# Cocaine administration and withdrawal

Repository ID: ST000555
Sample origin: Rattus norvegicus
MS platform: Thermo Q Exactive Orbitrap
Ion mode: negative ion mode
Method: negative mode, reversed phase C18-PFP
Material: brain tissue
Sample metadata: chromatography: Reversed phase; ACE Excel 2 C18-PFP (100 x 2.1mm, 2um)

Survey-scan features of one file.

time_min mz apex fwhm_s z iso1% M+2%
2.56 915.2 1.7e4 2 1 42 -
2.56 144.1 1.2e4 2 - - -
2.56 214.1 8.6e3 3 - - -
2.56 989.4 7.9e3 3 1 93 -
2.57 389.1 2.0e4 2 1 18 -
2.57 427.3 1.0e4 2 - - -
2.57 444.1 8.0e3 6 - - -
2.58 576.2 1.7e4 4 1 32 -
2.58 729.3 1.1e4 3 1 26 20
2.59 284.2 5.9e3 3 - - -
2.59 215.1 1.7e4 2 - - -
2.59 265.1 1.6e4 2 1 15 -
2.59 259.1 1.0e4 2 - - -
2.59 302.2 6.9e3 2 1 30 -
2.59 334.2 6.6e3 5 - - -
2.59 173.1 5.9e3 2 - - -
2.60 839.8 1.0e4 3 1 47 -
2.60 973.2 8.9e3 4 - - -
2.60 873.2 6.3e3 5 1 68 -
2.60 486.2 6.2e3 5 1 51 -
2.60 478.2 6.0e3 4 - - -
2.61 424.1 2.5e4 5 1 29 11
2.61 851.2 1.4e4 2 1 57 29
2.61 512.1 6.3e3 4 1 46 -
2.62 829.0 2.6e4 3 1 37 23
2.62 436.2 1.9e4 4 1 32 -
2.62 378.1 9.9e3 5 - - -
2.62 453.5 6.5e3 5 - - -
2.62 206.5 6.4e3 3 - - -
2.63 271.2 2.0e4 2 1 19 -
2.63 869.2 1.5e4 3 1 63 24
2.63 500.4 1.2e4 2 - - -
2.63 837.6 6.4e3 3 - - -
2.63 751.2 3.0e4 4 1 28 -
2.63 610.3 8.7e3 3 - - -
2.63 826.0 8.4e3 4 - - -
2.64 194.1 2.2e4 2 1 12 -
2.64 411.1 1.7e4 2 1 16 -
2.64 796.5 5.9e3 2 - - -
2.65 755.1 3.6e4 2 1 22 -
